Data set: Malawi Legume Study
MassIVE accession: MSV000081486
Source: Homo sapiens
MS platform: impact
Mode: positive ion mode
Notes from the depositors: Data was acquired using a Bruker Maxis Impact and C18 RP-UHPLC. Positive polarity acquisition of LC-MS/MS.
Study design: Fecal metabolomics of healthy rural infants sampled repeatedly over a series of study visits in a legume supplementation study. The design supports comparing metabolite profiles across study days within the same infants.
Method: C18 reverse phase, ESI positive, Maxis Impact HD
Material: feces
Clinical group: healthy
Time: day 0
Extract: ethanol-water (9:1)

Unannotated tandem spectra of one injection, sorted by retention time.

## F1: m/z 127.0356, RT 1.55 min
S, above 20% of base peak at m/z 84.9601 127.0383.
M, 5-20% at m/z 83.0434.
W, below 5% at m/z 85.9653 109.0281.

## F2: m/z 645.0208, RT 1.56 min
S, above 20% of base peak at m/z 149.0676 179.0256 205.0493 310.8942 331.2133 332.1546 337.1213 340.9716 382.9633 398.8929 407.0125 410.9222 417.7273 465.0926 483.8731 487.8145 500.0929 512.9485 516.8667 533.9476 537.7451 559.1219 645.0195.
M, 5-20% at m/z 352.8609 387.8894 469.9856.

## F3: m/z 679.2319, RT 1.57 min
S, above 20% of base peak at m/z 337.1050 365.1357 366.1367.
M, 5-20% at m/z 191.0580 222.0145 242.8350 243.1059 288.9701 313.1985 334.0522 338.1099 363.1914 395.9142 404.8814 421.0902 432.5258 472.9745 487.9640 499.8300 502.9991 514.9291 531.5114 541.8428 556.9554 579.0339 580.0147 622.0474 627.0921.

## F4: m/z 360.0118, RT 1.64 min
S, above 20% of base peak at m/z 163.0743.
M, 5-20% at m/z 98.9699 163.0233 164.0770 171.1094 173.0993 178.0330 185.9675 205.0090 205.0762 212.0754 228.9739 255.0678 258.0637 289.0247 289.1766 299.9246 302.8291 311.1559 320.8305 335.0201 338.1880.

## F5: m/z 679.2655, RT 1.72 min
S, above 20% of base peak at m/z 337.1046 365.1360.
M, 5-20% at m/z 91.0415 105.0333 168.0725 182.9317 185.0215 185.9803 208.8956 314.9681 355.2184 357.0980 364.0848 365.0889 366.1375 398.4843 419.8504 420.2797 478.2254 485.5204 490.3314 502.1993 563.8975 622.0280 625.0192 633.0631 641.2846.
W, below 5% at m/z 314.8467.

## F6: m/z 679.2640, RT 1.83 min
S, above 20% of base peak at m/z 337.1062 365.1349 366.1447.
M, 5-20% at m/z 304.8040 319.0054 509.6128 543.4352.
W, below 5% at m/z 120.0786 284.9228 305.9537 337.0600 338.0423 338.1106 341.6768 392.9556 421.0024 430.9834 446.8812 450.9607 458.8141 475.7870 506.0629 533.9025 538.0101 603.8365.

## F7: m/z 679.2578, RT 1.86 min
S, above 20% of base peak at m/z 337.1062 365.1349 366.1375.
M, 5-20% at m/z 197.0388 300.9841 338.1143 350.9809 387.0309 596.4465.
W, below 5% at m/z 151.1476 204.0882 233.0302 237.0716 245.1102 259.1055 271.1158 275.8635 336.1554 337.7119 491.9262 521.0176 547.8410 557.5458 575.3339 581.9534 586.6506 608.3775 631.6257.

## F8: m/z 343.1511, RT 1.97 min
S, above 20% of base peak at m/z 163.0735.
M, 5-20% at m/z 95.0499 105.0315 106.0471 165.0789 187.9590 196.1279 215.0238 216.0496 216.9433 225.0501 239.2017 242.0045 269.7939 271.2056 320.0933 327.1945 334.1479.
W, below 5% at m/z 290.0583.

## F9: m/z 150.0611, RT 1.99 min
S, above 20% of base peak at m/z 105.0344 119.0199 132.0034.
M, 5-20% at m/z 92.0149 97.9699 105.9608 106.0375 122.0210 131.9318 132.0256 138.9609 140.9544.

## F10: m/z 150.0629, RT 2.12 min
S, above 20% of base peak at m/z 105.0327 150.0627.
M, 5-20% at m/z 84.9607 95.0506 112.9193 122.0130 130.0101 132.0969 147.9770.

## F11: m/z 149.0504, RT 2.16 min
S, above 20% of base peak at m/z 105.0346 130.0856 132.0119.
M, 5-20% at m/z 125.0504 130.0058 131.9206 133.0761 142.9694.

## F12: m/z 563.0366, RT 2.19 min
S, above 20% of base peak at m/z 156.0124 293.0142 294.0188.
M, 5-20% at m/z 125.0320 249.9968 258.8752 261.0597 271.0247 290.0121 295.1124 312.9816 315.9384 344.9963 360.9613 388.0348 401.9879 407.0523 424.9099 437.5141 446.6833 460.9843 461.0908 471.0275 475.0681 478.4968 487.4971 504.9364 506.5681.

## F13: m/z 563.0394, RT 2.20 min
S, above 20% of base peak at m/z 293.0124.
M, 5-20% at m/z 271.0294 294.0163 295.0080 304.0666 311.0206 323.0038 340.9492 408.8701 425.5225 540.0280 546.3044 558.2452.
W, below 5% at m/z 124.0126 176.9982 216.9910 231.9937 233.1109 236.9894 291.1179 291.1987 295.1590 346.0023 386.2054 401.0161 412.8149 415.0529 465.4971.

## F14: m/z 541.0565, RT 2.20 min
S, above 20% of base peak at m/z 156.0102 157.0161 271.0291.
M, 5-20% at m/z 92.0503 224.1580 270.9971 272.0315 273.0026 273.0265 347.0555.
W, below 5% at m/z 108.0466 151.0908 197.0172 204.9866 208.0333 217.0502 239.9969 266.0903 270.9734 272.9467 274.1160 320.8909 337.1115 365.0059 412.0863 453.9672 458.7961 487.5421.

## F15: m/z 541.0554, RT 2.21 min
S, above 20% of base peak at m/z 156.0109 271.0304.
M, 5-20% at m/z 92.0497 116.0275 125.0339 157.0020 157.0165 158.0104 159.0127 227.0598 230.9462 273.0315 275.9133 302.0344 312.2780 338.1006 362.9915 398.1141 447.0946 449.1042 498.1866 515.1339 524.7047 529.0001.
W, below 5% at m/z 231.0581 400.1039 436.5009 496.1123.

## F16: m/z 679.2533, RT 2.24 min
S, above 20% of base peak at m/z 337.1087 365.1381.
M, 5-20% at m/z 144.0643 205.0700 338.1091 366.1352 367.1375 371.2094.
W, below 5% at m/z 134.8615 276.8217 314.1684 321.0457 322.8429 325.0461 333.0415 364.8822 365.0813 365.1916 378.0672 445.0098 448.0445 453.9115 455.9916 465.9303 492.8962 504.5932 537.0448 570.9167.

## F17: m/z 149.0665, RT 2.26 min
S, above 20% of base peak at m/z 103.0537 105.0337 128.0185.
M, 5-20% at m/z 81.0565 83.0554 84.9589 88.0373 106.0367 122.0156 130.0043 136.0478.

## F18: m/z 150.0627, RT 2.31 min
S, above 20% of base peak at m/z 77.0401 105.0325 126.0249 131.9317 132.0038 150.0628.
M, 5-20% at m/z 96.9722 102.9684 128.0190 132.1042.

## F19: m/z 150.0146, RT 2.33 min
S, above 20% of base peak at m/z 88.0459 105.0328 119.0152 122.0221 126.9838 130.9559 138.0026 145.0518 147.0300.
M, 5-20% at m/z 106.0258 128.0177 146.0205.

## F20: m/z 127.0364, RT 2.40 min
S, above 20% of base peak at m/z 127.0391.
M, 5-20% at m/z 84.9559 102.9691 108.0480 112.0250 120.9773.

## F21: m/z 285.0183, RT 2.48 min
S, above 20% of base peak at m/z 92.0484 108.0444 156.0110 285.0161.
M, 5-20% at m/z 77.0367 85.0251 95.0849 110.0598 127.0754 130.0122 132.0154 152.0565 157.0131 162.9712 190.0972 195.1733 206.0273 210.9883 213.1132 219.1293 225.0915 243.1219 263.0625 263.2819 264.0312 265.0480 283.1207 283.1519.

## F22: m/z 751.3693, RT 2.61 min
S, above 20% of base peak at m/z 138.0557 204.0883 366.1399.
M, 5-20% at m/z 120.0623 129.0515 168.0671 199.1086 204.0558 213.1321 216.0964 306.0385 312.1877 332.1997 337.0964 347.1945 357.3670 368.1489 427.2407 471.2776 483.8771 487.7851 547.4913 589.3235 618.4354 660.8778 670.8426 720.4656 748.5018.

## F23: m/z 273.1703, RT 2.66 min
S, above 20% of base peak at m/z 85.0310 153.1278 157.1364 175.0251 177.0166 191.0368 192.0591 200.0630 205.0470 210.9566 215.0221 227.0541 227.1303 230.0366 232.9280 250.9351 252.9266.

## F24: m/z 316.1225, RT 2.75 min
S, above 20% of base peak at m/z 149.0596.
M, 5-20% at m/z 105.0350 150.0639.

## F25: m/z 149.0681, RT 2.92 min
S, above 20% of base peak at m/z 105.0329 126.0175.
M, 5-20% at m/z 119.0029.

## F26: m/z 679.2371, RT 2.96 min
S, above 20% of base peak at m/z 337.1071 365.1357 366.1417.
M, 5-20% at m/z 100.9479 140.0486 250.9494 254.9834 260.8617 269.0485 316.9582 322.8587 338.1042 339.2195 343.9840 355.0096 363.1243 365.1863 366.0917 367.1322 389.0128 398.8643 442.9786 520.2309 537.1711 545.2302 551.2318 594.9128 653.0143.

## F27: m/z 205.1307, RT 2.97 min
S, above 20% of base peak at m/z 205.1336.
M, 5-20% at m/z 84.9608 98.9773 104.0435 105.0278 109.0748 124.0609 140.9921 145.1072 178.0463 178.0920 178.1174 200.9831.

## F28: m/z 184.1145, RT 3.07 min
S, above 20% of base peak at m/z 156.1387 161.0978.
M, 5-20% at m/z 77.0038 83.0898 84.0424 91.0583 93.0352 97.9749 97.9902 117.9802 118.9400 143.9584 143.9763 148.0569 157.1440 159.9667 160.0574 162.0088 163.0073 163.1207 177.0182 181.1305.

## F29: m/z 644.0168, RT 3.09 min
S, above 20% of base peak at m/z 95.0472 167.0393 172.0391 216.8569 236.9703 241.0353 274.9849 283.9192 289.0751 337.0779 353.9548 374.8711 383.9703 412.4087 430.4885 437.4080 447.0075 484.8698 493.0995 502.9929 505.0869 518.5533 519.9750 521.4972 526.5141 548.5304 563.3783 565.1934.

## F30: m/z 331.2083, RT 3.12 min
S, above 20% of base peak at m/z 149.0591 331.2094.
M, 5-20% at m/z 150.0647 329.1965.
W, below 5% at m/z 105.0333.

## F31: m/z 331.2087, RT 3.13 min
S, above 20% of base peak at m/z 149.0591 331.2095.
M, 5-20% at m/z 150.0594 329.1917.
W, below 5% at m/z 105.0320 207.0142 314.0060.

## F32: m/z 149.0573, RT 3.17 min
S, above 20% of base peak at m/z 149.0593.
M, 5-20% at m/z 77.0385 105.0342 106.0345.
W, below 5% at m/z 80.9890 96.9705 110.0212 128.0000.

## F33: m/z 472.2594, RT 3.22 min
S, above 20% of base peak at m/z 472.2625.
M, 5-20% at m/z 86.0928 91.0552 120.0869 161.0024 166.0813 198.9688 201.0054 219.1284 276.1508 284.8764 338.0917 338.1980 340.1532 346.0556 360.7077 370.8778 373.1490 380.8014 397.9338 419.0032 429.1560 434.5091 437.2139 439.2426 445.2886 462.2213 469.0155.

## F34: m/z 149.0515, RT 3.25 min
S, above 20% of base peak at m/z 105.0330.
M, 5-20% at m/z 119.9969 132.0028.

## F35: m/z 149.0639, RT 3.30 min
S, above 20% of base peak at m/z 105.0325 132.0009.
M, 5-20% at m/z 93.0696 95.0481 97.0075 108.9439 119.0353 134.0088 138.0261 145.1001.

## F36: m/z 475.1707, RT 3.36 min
S, above 20% of base peak at m/z 299.1386 300.1393 475.1701.
M, 5-20% at m/z 110.0698 137.0604 170.0816 177.0166 183.0937 194.0961 197.1137 198.0887 211.1360 212.1142 214.1279 225.1077 254.1196 271.1505 284.0841 284.1070 300.0877 302.9355 355.0817 359.0491 384.8588 394.7079 396.9590 405.4084 457.1556.

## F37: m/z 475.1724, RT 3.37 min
S, above 20% of base peak at m/z 271.1441 299.1365 300.1474 337.0991 475.1741.
M, 5-20% at m/z 161.0037 196.1051 209.0828 211.1211 212.1275 239.0271 239.1124 255.1167 279.0309 280.0231 284.1167 292.9762 299.1032 346.2388 361.9788 377.1660 380.0058 384.2076 385.0689 389.1595 416.0784 426.9721 464.7220.

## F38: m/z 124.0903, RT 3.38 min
S, above 20% of base peak at m/z 98.9293 115.9441 117.9581.

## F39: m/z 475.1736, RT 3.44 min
S, above 20% of base peak at m/z 299.1383 300.1452 475.1702.
M, 5-20% at m/z 77.0050 109.1024 117.9957 118.9896 121.0880 130.9937 142.9402 156.9142 160.9993 197.0142 201.0831 211.1333 226.1100 227.1196 267.0430 271.1208 276.1200 299.1836 306.8387 307.0058 314.0843 356.9942 357.9420 435.0889 438.2950.

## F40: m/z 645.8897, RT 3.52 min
S, above 20% of base peak at m/z 337.1024 644.0182.
M, 5-20% at m/z 86.0601 89.0612 149.0602 181.0780 189.1045 214.9688 263.7310 265.1731 295.1209 314.1376 320.6699 322.9115 348.1134 370.8774 371.0172 388.1264 393.9363 398.9373 411.1633 421.1158 558.0436 601.2457 615.8835 634.8993 637.3751 643.4003.

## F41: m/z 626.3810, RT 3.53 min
S, above 20% of base peak at m/z 623.0317 624.0336.
M, 5-20% at m/z 247.9282 287.9467 477.9897 478.9884 541.0087.
W, below 5% at m/z 89.0582 183.9566 210.1475 245.9376 248.9172 268.9364 269.9348 351.9598 414.9839 476.9962 478.0342 540.0134 622.0237.

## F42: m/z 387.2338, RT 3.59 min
S, above 20% of base peak at m/z 157.1035 371.2565 387.2333.
M, 5-20% at m/z 80.9488 144.0581 147.0983 163.0936 167.1026 181.1262 183.1194 213.9743 221.0553 230.9298 244.0254 256.0946 260.8925 265.8397 281.1869 300.9980 309.2344 311.1114 314.1951 318.0244 325.1227 335.2060 335.2324 353.2521 357.8960.

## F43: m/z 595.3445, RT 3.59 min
S, above 20% of base peak at m/z 271.1441 343.1616 344.1727 345.1781 470.2639 593.3321 595.3492.
M, 5-20% at m/z 144.9910 161.1315 168.0607 174.0007 210.9676 210.9896 261.1353 281.1452 338.1516 345.1207 391.9988 407.0688 426.1539 430.4116 436.0987 451.9516 460.8242 468.2584 551.1158 553.0400 555.5657.

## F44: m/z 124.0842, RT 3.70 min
S, above 20% of base peak at m/z 124.0392 124.0860.
M, 5-20% at m/z 123.0499 124.0030.
W, below 5% at m/z 123.0916.

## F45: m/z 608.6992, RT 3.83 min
S, above 20% of base peak at m/z 89.0592 124.0843 133.0856 175.0918 177.1116 221.1378.
M, 5-20% at m/z 103.0536 135.0944 136.9306 146.0939 155.1015 176.9798 180.0974 188.1093 218.0997 232.1340 235.9318 239.1575 243.1541 277.8177 287.1676 302.8412 347.0077 375.0582 446.9582 463.1058 479.2482 498.0601.

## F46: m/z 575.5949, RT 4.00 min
S, above 20% of base peak at m/z 89.0590 102.0678 133.0846 144.0773 155.1002 166.0883 177.1106 188.1033 210.1139 232.1307 309.1874.
M, 5-20% at m/z 124.0786 134.0911 146.0943 165.1112 168.1069 188.0782 199.1270 221.1377 222.1420 236.1464 237.8047 270.8508 276.1495 284.1324 452.8094 550.1879 568.1705.

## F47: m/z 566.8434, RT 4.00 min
S, above 20% of base peak at m/z 87.0463 89.0590 102.0677 124.0804 133.0864 146.0943 155.0998 175.0976 177.1118 221.1395.
M, 5-20% at m/z 117.0689 134.0955 166.0871 187.0959 188.1010 190.1184 191.7866 199.1353 243.1528 254.1403 283.1708 300.8600 337.1002 355.2552 365.1410 375.8514 415.2734 546.0577.

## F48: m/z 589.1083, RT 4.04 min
S, above 20% of base peak at m/z 80.0547 89.0594 102.0649 133.0860 134.0882 146.0932 155.0954 177.1115 199.1280 221.1385.
M, 5-20% at m/z 117.0892 124.0603 169.1396 175.0974 182.9325 240.1155 254.1393 283.1760 295.1887 316.7779 323.8389 337.0953 375.7401 464.2344 467.2490 473.7680 561.3114 587.3228.

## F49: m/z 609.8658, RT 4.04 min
S, above 20% of base peak at m/z 89.0614 133.0866 146.0936 177.1104 189.7696 199.1237 221.1401 232.1293 243.1522.
M, 5-20% at m/z 90.0632 102.0690 117.0386 117.0888 155.0995 166.0975 168.1110 226.8094 265.1535 271.2918 279.8167 309.2031 314.8788 316.8539 369.9570 387.7596 393.2115 529.2956 593.3658.

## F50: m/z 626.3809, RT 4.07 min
S, above 20% of base peak at m/z 623.0311 624.0349.
M, 5-20% at m/z 89.0596 124.0813 133.0854 155.0989 177.1100 199.1268 232.1306 247.9333 393.9740 541.0064 622.0287.
W, below 5% at m/z 107.0681 117.0882 146.0924 168.1057 212.9195 221.1307 233.7961 243.9429 289.9476 329.9699 331.9556 414.9821 529.0637 559.0168 622.9441.

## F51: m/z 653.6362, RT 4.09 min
S, above 20% of base peak at m/z 337.1049.
M, 5-20% at m/z 89.0578 133.0834 177.1140 221.1386 338.1066.
W, below 5% at m/z 168.1015 232.1323.
